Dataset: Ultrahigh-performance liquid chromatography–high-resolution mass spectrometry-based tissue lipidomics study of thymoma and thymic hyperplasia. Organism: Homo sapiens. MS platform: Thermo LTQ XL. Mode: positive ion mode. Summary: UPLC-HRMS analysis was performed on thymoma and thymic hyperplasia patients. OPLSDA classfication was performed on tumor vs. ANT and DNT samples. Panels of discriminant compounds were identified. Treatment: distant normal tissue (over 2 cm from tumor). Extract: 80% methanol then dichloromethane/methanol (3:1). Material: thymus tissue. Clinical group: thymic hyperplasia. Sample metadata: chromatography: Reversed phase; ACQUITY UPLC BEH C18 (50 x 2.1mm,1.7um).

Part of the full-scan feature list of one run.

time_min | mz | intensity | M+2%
2.26 | 181.101 | 3.9e3 | -
2.26 | 144.982 | 2.8e3 | -
2.30 | 788.543 | 3.4e3 | -
2.30 | 450.393 | 2.5e3 | -
2.32 | 191.086 | 4.3e3 | -
2.32 | 385.343 | 2.8e3 | -
2.35 | 476.445 | 4.8e3 | -
2.37 | 410.317 | 9.8e3 | -
2.41 | 111.091 | 3.0e4 | -
2.41 | 115.123 | 2.6e4 | -
2.41 | 516.425 | 1.1e4 | -
2.41 | 488.393 | 7.3e3 | -
2.41 | 110.060 | 7.1e3 | -
2.41 | 139.123 | 6.0e3 | -
2.41 | 182.165 | 4.6e3 | -
2.41 | 640.534 | 3.0e3 | -
2.43 | 172.133 | 7.2e3 | -
2.43 | 429.419 | 5.9e3 | -
2.43 | 124.087 | 2.6e3 | -
2.44 | 774.562 | 4.0e3 | -
2.46 | 410.472 | 1.6e4 | -
2.46 | 452.384 | 5.4e3 | -
2.46 | 429.391 | 4.2e3 | -
2.48 | 352.357 | 3.0e4 | -
2.48 | 458.439 | 2.9e3 | -
2.48 | 800.499 | 2.7e3 | -
2.52 | 772.547 | 8.2e3 | -
2.52 | 126.055 | 7.0e3 | -
2.52 | 194.060 | 5.3e3 | -
2.52 | 818.589 | 5.0e3 | -
2.52 | 429.436 | 3.4e3 | -
2.52 | 464.372 | 3.1e3 | -
2.53 | 265.008 | 1.1e4 | -
2.53 | 195.123 | 7.5e3 | -
2.53 | 411.474 | 4.0e3 | -
2.53 | 429.430 | 2.9e3 | -
2.55 | 366.322 | 6.3e3 | -
2.55 | 218.061 | 4.8e3 | -
2.55 | 200.128 | 4.5e3 | -
2.55 | 588.289 | 3.0e3 | -
2.57 | 273.494 | 2.9e3 | -
2.59 | 312.326 | 1.7e4 | -
2.59 | 340.321 | 1.6e4 | -
2.59 | 514.367 | 4.6e3 | -
2.59 | 819.592 | 3.1e3 | -
2.61 | 649.660 | 4.1e4 | 6
2.61 | 355.368 | 3.6e4 | -
2.61 | 384.401 | 6.9e3 | -
2.61 | 647.643 | 4.1e3 | -
2.62 | 484.471 | 2.2e4 | -
2.62 | 422.294 | 6.6e3 | -
2.62 | 360.323 | 5.6e3 | -
2.62 | 500.424 | 3.4e3 | -
2.62 | 818.599 | 3.1e3 | -
2.64 | 200.131 | 4.7e3 | -
2.64 | 454.425 | 2.6e3 | -
2.66 | 383.400 | 3.3e4 | -
2.66 | 384.363 | 4.2e3 | -
2.70 | 237.112 | 4.4e3 | -
2.72 | 238.144 | 3.6e4 | -
2.72 | 384.333 | 7.0e3 | -
2.72 | 429.394 | 4.6e3 | -
2.72 | 110.008 | 3.0e3 | -
2.72 | 774.564 | 2.5e3 | -
2.73 | 225.149 | 8.9e3 | -
2.75 | 429.452 | 3.3e3 | -
2.79 | 198.258 | 6.5e3 | -
2.81 | 338.334 | 4.5e3 | -
2.81 | 296.259 | 2.6e3 | -
2.83 | 642.435 | 1.3e4 | -
2.84 | 670.466 | 1.5e4 | -
2.84 | 800.513 | 2.7e3 | -
2.86 | 151.035 | 1.9e4 | -
2.86 | 817.576 | 2.5e3 | -
2.88 | 447.382 | 2.5e3 | -
2.90 | 429.444 | 2.5e3 | -
2.92 | 384.337 | 7.3e3 | -
2.92 | 816.573 | 5.3e3 | -
2.92 | 200.130 | 4.5e3 | -
2.92 | 424.332 | 4.3e3 | -
2.92 | 384.324 | 2.9e3 | -
2.93 | 151.096 | 3.4e3 | -
2.95 | 698.498 | 3.9e3 | -
2.95 | 131.117 | 3.4e3 | -
2.95 | 338.319 | 3.0e3 | -
2.97 | 429.417 | 8.2e3 | -
2.97 | 198.259 | 7.0e3 | -
2.97 | 772.547 | 6.7e3 | -
2.97 | 200.128 | 4.5e3 | -
2.97 | 385.360 | 2.8e3 | -
2.99 | 385.414 | 2.9e3 | -
3.01 | 488.393 | 3.0e3 | -
3.03 | 166.086 | 5.0e3 | -
3.04 | 161.071 | 4.0e3 | -
3.04 | 434.374 | 3.4e3 | -
3.08 | 125.107 | 3.0e4 | -
3.08 | 429.392 | 7.2e3 | -
3.08 | 460.268 | 4.9e3 | -
3.08 | 193.974 | 4.5e3 | -
3.10 | 384.368 | 3.0e3 | -
3.10 | 160.181 | 2.9e3 | -
3.12 | 194.118 | 5.2e3 | -
3.13 | 200.132 | 4.2e3 | -
3.17 | 200.129 | 5.1e3 | -
3.17 | 800.509 | 3.1e3 | -
3.19 | 384.335 | 8.9e3 | -
3.19 | 161.071 | 4.1e3 | -
3.21 | 570.441 | 4.6e3 | -
3.21 | 429.375 | 2.7e3 | -
3.23 | 144.102 | 1.0e4 | -
3.24 | 384.337 | 9.1e3 | -
3.26 | 640.193 | 2.6e3 | -
3.28 | 151.061 | 3.4e3 | -
3.28 | 552.195 | 3.0e3 | -
3.28 | 302.305 | 2.9e3 | -
3.30 | 612.163 | 2.5e4 | 23
3.33 | 158.118 | 4.1e3 | -
3.33 | 314.269 | 2.7e3 | -
3.35 | 424.487 | 4.3e3 | -
3.35 | 429.468 | 3.2e3 | -
3.35 | 429.433 | 2.8e3 | -
3.37 | 556.529 | 1.1e4 | -
3.37 | 800.516 | 3.4e3 | -
3.37 | 536.502 | 2.9e3 | -
3.39 | 141.138 | 3.0e3 | -
3.41 | 104.070 | 9.8e3 | -
3.43 | 137.071 | 2.7e3 | -
3.43 | 385.343 | 2.6e3 | -
3.44 | 384.331 | 4.2e3 | -
3.46 | 385.359 | 2.9e3 | -
3.48 | 120.044 | 9.5e3 | -
3.50 | 200.131 | 4.4e3 | -
3.53 | 160.181 | 2.8e3 | -
3.55 | 368.389 | 1.0e4 | -
3.55 | 429.419 | 7.0e3 | -
3.55 | 200.128 | 5.1e3 | -
3.55 | 384.364 | 3.8e3 | -
3.55 | 429.425 | 2.9e3 | -
3.57 | 198.255 | 7.3e3 | -
3.59 | 429.474 | 3.5e3 | -
3.61 | 670.467 | 2.7e4 | -
3.61 | 698.498 | 2.7e4 | 10
3.61 | 429.384 | 3.1e3 | -
3.62 | 384.356 | 9.8e3 | -
3.62 | 429.393 | 6.5e3 | -
3.62 | 141.114 | 3.9e3 | -
3.66 | 256.264 | 3.0e3 | -
3.66 | 115.086 | 3.0e3 | -
3.68 | 151.096 | 3.0e3 | -
3.70 | 369.392 | 2.6e3 | -
3.72 | 157.134 | 6.1e3 | -
3.72 | 436.349 | 2.9e3 | -
3.73 | 125.986 | 4.0e4 | -
3.73 | 452.384 | 1.1e4 | -
3.73 | 442.353 | 8.7e3 | -
3.73 | 123.091 | 6.6e3 | -
3.73 | 344.228 | 3.0e3 | -
3.73 | 161.107 | 2.9e3 | -
3.75 | 385.341 | 3.6e3 | -
3.81 | 429.374 | 2.5e4 | -
3.81 | 117.102 | 3.6e3 | -
3.81 | 774.562 | 2.8e3 | -
3.81 | 272.938 | 2.6e3 | -
3.82 | 448.390 | 2.1e4 | -
3.82 | 492.440 | 6.2e3 | -
3.84 | 556.529 | 1.7e4 | -
3.88 | 429.476 | 3.4e3 | -
3.88 | 860.897 | 2.5e3 | -
3.90 | 429.390 | 8.9e3 | -
3.90 | 429.379 | 4.9e3 | -
3.90 | 385.338 | 4.3e3 | -
3.90 | 816.573 | 2.6e3 | -
3.91 | 431.352 | 4.2e4 | -
3.91 | 166.086 | 4.0e3 | -
3.93 | 429.396 | 1.2e4 | -
3.93 | 429.416 | 1.0e4 | -
3.93 | 430.419 | 3.0e3 | -
3.95 | 429.392 | 7.5e3 | -
3.99 | 384.369 | 5.0e3 | -
3.99 | 239.148 | 4.0e3 | -
3.99 | 174.055 | 3.9e3 | -
3.99 | 845.890 | 3.4e3 | -
3.99 | 428.391 | 2.7e3 | -
4.00 | 212.149 | 5.0e3 | -
4.00 | 200.134 | 4.9e3 | -
4.00 | 429.486 | 3.0e3 | -
4.00 | 442.399 | 2.8e3 | -
4.02 | 445.367 | 9.3e3 | -
4.02 | 429.426 | 3.5e3 | -
4.02 | 139.123 | 3.4e3 | -
4.06 | 299.306 | 4.4e3 | -
4.06 | 151.097 | 3.6e3 | -
4.06 | 310.311 | 2.9e3 | -
4.06 | 287.074 | 2.8e3 | -
4.07 | 821.841 | 3.8e3 | -
4.11 | 368.352 | 1.9e4 | -
4.11 | 800.577 | 6.6e3 | -
4.11 | 385.339 | 3.8e3 | -
4.11 | 431.383 | 2.8e3 | -
4.11 | 966.313 | 2.8e3 | -
4.11 | 876.242 | 2.6e3 | -
4.13 | 200.130 | 5.8e3 | -
4.13 | 384.324 | 5.3e3 | -
4.13 | 152.071 | 4.6e3 | -
4.13 | 384.372 | 4.5e3 | -
4.15 | 198.256 | 7.5e3 | -
4.16 | 312.363 | 3.3e3 | -
4.18 | 429.480 | 3.8e3 | -
4.18 | 357.355 | 2.8e3 | -
4.20 | 137.071 | 2.5e3 | -
4.23 | 384.333 | 1.2e4 | -
4.23 | 463.144 | 7.5e3 | -
4.23 | 113.071 | 4.4e3 | -
4.23 | 338.322 | 3.2e3 | -
4.23 | 438.510 | 2.7e3 | -
4.23 | 178.159 | 2.6e3 | -
4.25 | 538.518 | 2.1e4 | -
4.25 | 429.422 | 7.7e3 | -
4.25 | 338.335 | 5.5e3 | -
4.25 | 166.086 | 3.8e3 | -
4.25 | 384.316 | 3.5e3 | -
4.25 | 384.379 | 3.3e3 | -
4.25 | 436.349 | 3.2e3 | -
4.25 | 800.518 | 3.1e3 | -
4.29 | 429.494 | 3.6e3 | -
4.29 | 919.603 | 2.8e3 | -
4.31 | 384.337 | 1.3e4 | -
4.31 | 485.466 | 8.1e3 | -
4.31 | 802.593 | 3.0e3 | -
4.36 | 670.466 | 9.7e3 | -
4.36 | 384.365 | 6.2e3 | -
4.38 | 698.497 | 9.4e3 | -
4.38 | 384.373 | 4.3e3 | -
4.38 | 800.503 | 3.4e3 | -
4.38 | 384.308 | 2.5e3 | -
4.39 | 383.406 | 3.7e3 | -
4.39 | 141.138 | 3.0e3 | -
4.39 | 966.370 | 2.6e3 | -
4.41 | 333.334 | 3.3e3 | -
4.43 | 200.128 | 4.7e3 | -
4.43 | 160.181 | 2.8e3 | -
4.43 | 684.202 | 2.6e3 | -
4.45 | 384.336 | 1.3e4 | -
4.45 | 429.500 | 3.8e3 | -
4.46 | 130.159 | 3.1e4 | -
4.46 | 800.578 | 7.2e3 | -
4.46 | 544.456 | 4.0e3 | -
4.46 | 385.361 | 3.7e3 | -
4.46 | 268.077 | 3.3e3 | -
4.48 | 360.362 | 3.5e3 | -
4.50 | 516.424 | 6.0e3 | -
4.50 | 338.335 | 5.7e3 | -
4.50 | 218.139 | 5.2e3 | -
4.50 | 339.336 | 3.3e3 | -
4.50 | 384.310 | 3.1e3 | -
4.50 | 384.385 | 3.1e3 | -
4.52 | 182.165 | 6.2e3 | -
4.52 | 152.070 | 6.1e3 | -
4.52 | 464.518 | 3.8e3 | -
4.52 | 338.321 | 3.6e3 | -
4.54 | 429.418 | 1.1e4 | -
4.54 | 402.349 | 5.5e3 | -
4.54 | 385.339 | 4.5e3 | -
4.54 | 385.362 | 4.5e3 | -
4.54 | 548.408 | 2.9e3 | -
4.55 | 429.432 | 4.1e3 | -
4.55 | 115.086 | 2.9e3 | -
4.55 | 384.319 | 2.8e3 | -
4.57 | 218.139 | 6.8e3 | -
4.59 | 384.383 | 3.0e3 | -
4.61 | 178.159 | 3.1e3 | -
4.62 | 114.091 | 1.1e4 | -
4.62 | 338.331 | 5.9e3 | -
4.62 | 428.364 | 4.5e3 | -
4.62 | 429.365 | 2.8e3 | -
4.64 | 332.331 | 1.3e4 | -
4.66 | 675.543 | 2.8e4 | 7
4.66 | 686.181 | 7.4e3 | 39
4.66 | 455.420 | 3.2e3 | -
4.66 | 447.382 | 3.1e3 | -
4.66 | 139.058 | 2.9e3 | -
4.66 | 124.039 | 2.7e3 | -
4.68 | 218.061 | 3.2e3 | -
4.69 | 128.070 | 3.2e3 | -
4.69 | 429.366 | 2.8e3 | -
4.71 | 452.518 | 2.1e4 | -
4.71 | 429.394 | 1.1e4 | -
4.73 | 445.367 | 3.4e4 | -
4.73 | 384.337 | 1.3e4 | -
4.73 | 687.186 | 4.6e3 | -
4.73 | 396.426 | 2.9e3 | -
4.75 | 157.134 | 7.5e3 | -
4.75 | 429.495 | 3.6e3 | -
4.77 | 166.086 | 3.8e3 | -
4.78 | 702.561 | 1.5e4 | -
4.78 | 368.425 | 7.0e3 | -
4.78 | 384.330 | 5.8e3 | -
4.78 | 429.426 | 3.9e3 | -
4.78 | 265.196 | 3.9e3 | -
4.80 | 584.560 | 1.0e4 | -
4.80 | 339.332 | 3.6e3 | -
4.82 | 384.333 | 8.2e3 | -
4.84 | 966.353 | 2.9e3 | -
4.85 | 200.121 | 5.2e3 | -
4.85 | 176.107 | 3.1e3 | -
4.85 | 754.536 | 2.6e3 | -
4.87 | 436.349 | 3.1e3 | -
4.89 | 383.399 | 7.1e3 | -
4.89 | 413.265 | 4.2e3 | -
4.89 | 676.552 | 3.7e3 | -
4.91 | 139.050 | 4.3e3 | -
4.93 | 198.261 | 7.2e3 | -
4.93 | 830.576 | 4.8e3 | -
4.93 | 168.123 | 4.6e3 | -
4.96 | 429.396 | 1.3e4 | -
4.98 | 726.529 | 1.2e4 | -
5.00 | 698.498 | 1.6e4 | 17
5.00 | 141.113 | 4.8e3 | -
5.00 | 100.075 | 4.7e3 | -
5.00 | 209.096 | 3.0e3 | -
5.03 | 1153.717 | 5.2e3 | -
5.03 | 429.428 | 3.7e3 | -
5.05 | 453.387 | 3.4e3 | -
5.07 | 429.392 | 8.7e3 | 21
5.07 | 830.567 | 8.4e3 | -
5.07 | 428.336 | 4.9e3 | -
5.07 | 286.927 | 4.3e3 | -
5.07 | 651.566 | 4.2e3 | -
5.07 | 174.113 | 2.6e3 | -
5.08 | 384.339 | 1.9e4 | -
5.08 | 384.360 | 1.7e4 | -
5.08 | 384.336 | 1.7e4 | -
5.08 | 434.323 | 9.9e3 | -
5.08 | 259.966 | 7.6e3 | -
5.08 | 768.689 | 5.9e3 | -
5.08 | 379.354 | 5.4e3 | -
5.08 | 384.934 | 5.0e3 | -
5.08 | 429.366 | 4.7e3 | -
5.08 | 409.017 | 4.6e3 | -
5.08 | 384.380 | 4.4e3 | -
5.08 | 273.494 | 4.3e3 | -
5.08 | 160.181 | 4.3e3 | -
5.08 | 356.940 | 3.6e3 | -
5.08 | 192.138 | 2.9e3 | -
5.08 | 681.482 | 2.7e3 | -
5.10 | 412.378 | 2.4e4 | -
5.10 | 384.323 | 7.9e3 | -
5.10 | 339.335 | 5.2e3 | -
5.10 | 213.005 | 4.8e3 | -
5.10 | 294.982 | 4.7e3 | -
5.10 | 272.938 | 3.1e3 | -
5.10 | 301.126 | 3.1e3 | -
5.10 | 384.390 | 3.0e3 | -
5.10 | 371.315 | 2.6e3 | -
5.10 | 295.004 | 2.5e3 | -
5.12 | 384.356 | 2.2e4 | 16
5.12 | 336.326 | 1.5e4 | 28
5.12 | 198.257 | 1.0e4 | -
5.12 | 356.352 | 9.9e3 | -
5.12 | 200.125 | 7.7e3 | -
5.12 | 231.971 | 7.7e3 | -
5.12 | 384.374 | 6.4e3 | -
5.12 | 721.680 | 6.2e3 | -
5.12 | 722.684 | 4.8e3 | -
5.12 | 384.384 | 4.7e3 | -
5.12 | 224.957 | 4.6e3 | -
5.12 | 789.668 | 4.5e3 | -
5.12 | 384.311 | 4.4e3 | -
5.12 | 161.107 | 3.9e3 | -
5.12 | 406.917 | 3.8e3 | -
5.12 | 366.373 | 3.3e3 | -
5.12 | 384.314 | 3.3e3 | -
5.12 | 146.117 | 3.2e3 | -
5.12 | 404.313 | 3.1e3 | -
5.12 | 301.257 | 3.0e3 | -
5.12 | 312.931 | 2.8e3 | -
5.13 | 767.685 | 1.3e4 | -
5.13 | 356.316 | 8.9e3 | -
5.13 | 360.323 | 8.1e3 | -
5.13 | 105.042 | 7.7e3 | -
5.13 | 116.081 | 7.7e3 | -
5.13 | 385.341 | 6.6e3 | -
5.13 | 438.346 | 5.6e3 | -
5.13 | 385.337 | 4.8e3 | -
5.13 | 476.409 | 4.2e3 | -
5.13 | 380.316 | 4.1e3 | -
5.13 | 490.533 | 3.1e3 | -
5.13 | 145.017 | 2.9e3 | -
5.13 | 323.175 | 2.9e3 | -
5.15 | 355.368 | 1.6e4 | -
5.15 | 431.351 | 1.4e4 | -
5.15 | 384.365 | 1.0e4 | -
5.15 | 437.344 | 1.0e4 | -
5.15 | 324.217 | 9.3e3 | -
5.15 | 200.124 | 7.2e3 | -
5.15 | 221.060 | 6.7e3 | -
5.15 | 429.422 | 6.1e3 | -
5.15 | 413.381 | 5.2e3 | -
5.15 | 677.694 | 4.4e3 | -
5.15 | 384.319 | 4.2e3 | -
